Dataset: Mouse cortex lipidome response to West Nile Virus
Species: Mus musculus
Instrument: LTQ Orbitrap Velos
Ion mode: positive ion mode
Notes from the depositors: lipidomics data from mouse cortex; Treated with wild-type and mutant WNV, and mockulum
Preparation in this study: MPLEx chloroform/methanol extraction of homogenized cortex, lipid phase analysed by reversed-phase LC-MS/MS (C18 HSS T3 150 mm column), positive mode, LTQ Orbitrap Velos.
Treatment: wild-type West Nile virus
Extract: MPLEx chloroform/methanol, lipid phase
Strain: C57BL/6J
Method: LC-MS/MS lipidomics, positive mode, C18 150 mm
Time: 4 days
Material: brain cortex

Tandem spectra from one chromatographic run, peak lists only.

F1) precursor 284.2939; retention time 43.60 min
[136.1534, 2] [142.0903, 2] [157.1382, 3] [164.1934, 3] [171.1380, 3] [178.1599, 3] [184.1685, 2] [185.1522, 3] [199.2301, 4] [213.2233, 5] [247.2957, 4] [248.2280, 58] [249.1899, 10] [265.2806, 4] [266.2313, 100] [267.2092, 26] [284.2915, 85]

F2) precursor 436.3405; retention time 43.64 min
[98.9840, 100] [106.0278, 3] [106.9008, 4] [112.1136, 3] [149.0226, 20] [154.1221, 25] [155.1254, 12] [171.1487, 20] [172.1521, 13] [210.9489, 17] [212.9458, 10] [242.2070, 3] [251.0448, 7] [281.7204, 3] [322.9182, 4] [363.8498, 3] [375.3094, 4] [415.2303, 4]

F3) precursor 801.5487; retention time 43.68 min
[184.0785, 23] [219.1284, 10] [221.2637, 17] [236.1937, 9] [313.1836, 11] [366.1882, 5] [437.3617, 3] [439.3633, 14] [495.2501, 9] [504.3385, 5] [571.2664, 4] [629.3837, 9] [659.6960, 4] [703.6064, 4] [706.8176, 4] [715.7817, 13] [716.7137, 13] [720.5140, 4] [742.3323, 9] [744.8971, 8] [745.8292, 5] [757.6350, 5] [758.3311, 18] [765.3713, 6] [769.2732, 5] [783.6370, 28] [784.5273, 21] [801.5417, 100]

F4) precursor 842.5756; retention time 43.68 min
[124.9987, 3] [142.9476, 3] [184.0728, 100] [207.9971, 4] [218.0183, 13] [219.0201, 3] [509.2028, 5] [510.2057, 6] [513.2365, 3] [514.2345, 3]

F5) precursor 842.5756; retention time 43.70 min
[183.9910, 8] [487.1197, 11] [505.4097, 15] [509.0622, 6] [577.5358, 6] [587.7529, 7] [603.6160, 10] [622.4133, 100] [625.8129, 13] [633.2898, 12] [636.6187, 6] [639.0347, 10] [657.0977, 10] [657.9108, 8] [662.5272, 30] [671.6111, 6] [693.8881, 9] [702.6127, 20] [719.3723, 12] [720.7053, 8] [730.4097, 9] [754.4889, 13] [755.5330, 10] [784.6333, 10] [798.5367, 20] [806.8663, 7] [824.7079, 73] [825.5953, 28]

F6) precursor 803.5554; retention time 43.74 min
[184.1118, 5] [203.1532, 4] [204.1771, 5] [219.1064, 77] [220.1224, 66] [221.1640, 17] [561.6086, 2] [562.4626, 3] [616.7864, 3] [618.3938, 4] [662.5544, 4] [673.5743, 4] [674.4541, 3] [729.6298, 8] [730.5320, 21] [743.5983, 3] [760.6473, 11] [785.0590, 16] [785.8203, 31] [786.5399, 100]

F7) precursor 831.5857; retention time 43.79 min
[110.0207, 5] [120.9658, 22] [164.0076, 4] [207.9974, 100] [209.0007, 6] [219.1732, 17] [220.1771, 8] [283.0179, 7] [623.4959, 2] [624.5057, 15] [645.4828, 4] [646.4868, 32] [650.5103, 3] [672.5052, 14] [690.5120, 3]

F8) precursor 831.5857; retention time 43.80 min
[207.8808, 16] [220.0123, 4] [283.0187, 6] [624.5690, 25] [645.4301, 4] [646.5123, 100] [664.3737, 8] [690.4216, 3] [733.5714, 8] [743.4598, 8] [744.5175, 45] [788.1663, 4] [813.4990, 48]

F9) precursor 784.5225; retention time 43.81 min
[96.0000, 4] [123.0379, 4] [132.0002, 6] [158.0439, 4] [184.0728, 100] [203.1430, 13] [204.1464, 6] [207.9971, 9] [217.0444, 4] [219.1735, 69] [220.1774, 34] [260.1635, 11] [261.1675, 8] [303.1624, 6] [334.2202, 5] [346.1754, 9] [347.1809, 15] [436.3302, 6] [437.3231, 6] [477.1613, 5] [538.2480, 4] [551.1342, 4] [600.1721, 4] [686.4255, 29] [690.1641, 4] [732.0790, 5] [738.8131, 5]

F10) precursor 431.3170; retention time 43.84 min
[170.0372, 5] [204.1031, 2] [206.0767, 31] [226.1835, 5] [292.3661, 4] [319.0059, 6] [320.8977, 11] [342.9926, 3] [348.2331, 46] [413.4289, 3] [414.3114, 100] [415.3720, 2] [431.3139, 59]

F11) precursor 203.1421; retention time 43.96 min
[115.9953, 12] [119.1327, 4] [145.0601, 43] [147.0971, 9] [159.0811, 28] [161.1899, 19] [162.1850, 9] [175.0890, 22] [185.2283, 100] [185.9195, 8] [200.1763, 10]

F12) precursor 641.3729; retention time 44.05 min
[194.9509, 100] [267.1366, 15] [339.8386, 11] [341.2389, 16] [351.1362, 6] [357.2506, 10] [365.2929, 14] [395.3359, 18] [431.2321, 10] [438.4344, 8] [456.4333, 11] [457.3592, 7] [469.2368, 7] [517.5095, 11] [526.8461, 8] [535.3777, 9] [553.3149, 7] [554.1827, 11] [564.5896, 12] [567.3602, 11] [577.8940, 29] [578.5300, 85] [583.4161, 11] [585.5797, 13] [595.3987, 7] [596.7179, 32] [623.3947, 70] [624.3340, 38]

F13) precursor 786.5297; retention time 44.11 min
[184.0893, 53] [292.3339, 12] [458.6599, 29] [477.7171, 29] [565.5226, 10] [596.4993, 38] [600.7019, 46] [634.6227, 90] [646.7401, 33] [688.2205, 45] [725.5648, 33] [740.7074, 18] [742.5492, 55] [743.5591, 100]

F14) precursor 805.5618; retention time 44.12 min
[241.1414, 8] [370.1347, 49] [588.3391, 100] [589.0219, 3]

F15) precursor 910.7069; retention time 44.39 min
[237.1882, 9] [269.2398, 12] [287.0950, 15] [311.3264, 11] [340.2770, 27] [367.3658, 24] [386.2925, 19] [420.2401, 11] [486.3076, 11] [493.5074, 10] [549.4816, 11] [587.5291, 13] [647.3392, 13] [649.8979, 38] [650.6168, 100] [652.6252, 23] [681.7570, 10] [723.7363, 32] [725.6183, 84] [730.4398, 10] [748.5682, 9] [788.2506, 9] [789.3629, 13] [813.8602, 12] [854.6794, 13] [883.3933, 9] [892.6060, 51] [893.8718, 12]

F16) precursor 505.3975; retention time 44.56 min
[139.1012, 5] [179.2195, 4] [180.1885, 2] [265.2943, 2] [297.2461, 4] [348.3862, 2] [365.2932, 4] [380.1495, 6] [393.4812, 4] [400.3132, 5] [402.3423, 6] [429.4772, 9] [442.2302, 3] [443.3147, 2] [447.2773, 12] [460.2459, 14] [469.2164, 10] [487.4599, 22] [488.2449, 13] [496.8962, 7] [505.3954, 100]

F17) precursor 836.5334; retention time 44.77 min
[341.3153, 2] [354.2924, 3] [508.3229, 2] [580.3541, 5] [649.5706, 16] [651.4766, 100] [652.3016, 6] [736.8549, 3] [738.6273, 9] [757.9506, 2] [780.4436, 2] [818.8997, 4]

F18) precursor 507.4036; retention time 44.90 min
[189.1042, 10] [234.9326, 7] [253.0274, 11] [280.9538, 6] [285.2081, 8] [293.2227, 10] [295.2476, 29] [311.2400, 16] [323.2689, 11] [336.2300, 6] [345.1255, 7] [346.2714, 16] [354.4331, 8] [361.3260, 6] [368.1850, 12] [379.3648, 19] [381.3028, 20] [401.3056, 8] [405.2662, 7] [417.4261, 23] [420.4390, 11] [439.3581, 13] [447.1950, 6] [462.1073, 9] [471.3529, 14] [475.5261, 11] [477.4724, 7] [489.4370, 100]

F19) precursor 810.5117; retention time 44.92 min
[208.0337, 4] [353.1089, 4] [370.0220, 5] [371.2608, 12] [392.1835, 4] [517.3110, 10] [574.2736, 9] [625.5027, 4] [627.4701, 4] [630.6582, 29] [689.5116, 10] [692.6573, 18] [712.4718, 100] [723.4072, 3] [736.5176, 12] [761.6719, 12] [767.4293, 15] [774.8087, 12] [781.8724, 12] [792.5192, 24] [793.7705, 14]

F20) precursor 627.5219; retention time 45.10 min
[137.1451, 3] [187.0708, 3] [203.1234, 4] [260.2943, 3] [265.2799, 5] [269.2917, 9] [271.2606, 2] [287.1078, 3] [323.2359, 4] [339.2321, 63] [340.2393, 100] [341.2710, 72] [342.3047, 4] [344.2017, 6] [393.3168, 2] [543.5521, 6] [571.3932, 2] [591.7936, 4]

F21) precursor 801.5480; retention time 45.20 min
[184.2200, 2] [218.9778, 2] [336.0210, 3] [450.2878, 4] [451.4266, 6] [480.2851, 2] [618.3768, 13] [629.4601, 2] [728.5555, 4] [742.4685, 100] [743.3782, 19] [758.6875, 3] [783.7378, 26]

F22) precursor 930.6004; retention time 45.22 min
[286.9316, 50] [288.0018, 6] [339.3235, 2] [625.5586, 100] [648.4312, 3] [666.5725, 5] [842.5676, 2] [843.5992, 8] [885.5973, 3]

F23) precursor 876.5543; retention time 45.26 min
[735.5079, 28] [754.3052, 38] [762.4880, 16] [789.3643, 100] [830.7688, 23] [858.5638, 37]

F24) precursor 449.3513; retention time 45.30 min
[137.1232, 3] [141.0417, 66] [142.1241, 31] [143.1339, 11] [149.0416, 5] [150.1610, 3] [167.0670, 2] [168.2007, 3] [289.0584, 34] [290.1076, 83] [291.1881, 100] [307.2997, 4] [308.3721, 13] [309.2593, 20] [407.4571, 3] [431.4892, 15]

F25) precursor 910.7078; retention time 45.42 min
[283.0137, 21] [284.0834, 6] [284.9752, 8] [340.3054, 2] [353.3047, 3] [427.2844, 3] [443.2696, 2] [463.2225, 2] [538.4272, 3] [569.4950, 3] [591.5024, 2] [605.8145, 10] [626.6052, 4] [627.7937, 5] [628.4369, 8] [647.6205, 7] [648.5417, 57] [649.6008, 59] [650.5505, 100] [651.4297, 3] [665.5626, 3] [724.4434, 5] [725.5929, 79] [812.6628, 4] [874.7455, 2] [875.7809, 2] [892.9744, 6] [901.6118, 3]

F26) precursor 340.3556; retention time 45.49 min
[81.0897, 12] [83.0328, 19] [86.1225, 9] [106.0796, 9] [109.1407, 17] [110.0955, 13] [118.9383, 7] [120.9925, 12] [122.0483, 29] [135.0478, 25] [136.1030, 21] [151.1042, 25] [164.1082, 9] [174.0240, 7] [188.0988, 14] [202.0770, 9] [203.0902, 8] [205.0651, 10] [210.1356, 34] [219.1694, 15] [223.2257, 14] [224.1510, 8] [247.2039, 12] [248.2363, 47] [264.2822, 8] [265.3209, 20] [266.2498, 100] [322.3201, 23]

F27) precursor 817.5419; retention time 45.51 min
[203.0991, 14] [219.1397, 100] [278.2768, 3] [425.3311, 3] [526.2390, 31] [533.0963, 9] [576.4552, 11] [600.5866, 13] [632.3253, 30] [669.6029, 9] [688.6151, 6] [693.7313, 15] [717.5402, 3] [719.4727, 12] [743.7279, 17] [744.4117, 60] [761.7018, 12] [799.7063, 12] [801.2695, 11] [817.5431, 19]

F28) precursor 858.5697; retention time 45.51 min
[90.1034, 2] [110.0209, 5] [110.8853, 2] [120.9656, 22] [127.9069, 3] [174.9319, 2] [184.0727, 21] [207.9973, 100] [209.0017, 11] [210.0000, 6] [215.1090, 3] [368.8107, 3] [373.6661, 3] [381.9908, 4] [504.2770, 3] [552.3351, 3] [597.2565, 3] [600.9025, 3] [651.5294, 13] [672.4975, 5] [673.5096, 38] [688.9376, 3] [771.4913, 3] [775.2897, 4] [812.9324, 3]

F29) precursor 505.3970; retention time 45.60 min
[163.1874, 2] [185.1808, 7] [194.1847, 4] [231.1082, 2] [235.0653, 2] [282.0487, 5] [301.2654, 2] [302.1648, 2] [389.3166, 2] [398.3745, 2] [405.3874, 2] [446.3514, 4] [460.3609, 30] [487.4241, 9] [488.4491, 16] [505.3947, 100]

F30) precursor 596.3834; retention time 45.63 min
[327.0773, 7] [383.1396, 40] [439.2023, 100] [495.2644, 13]
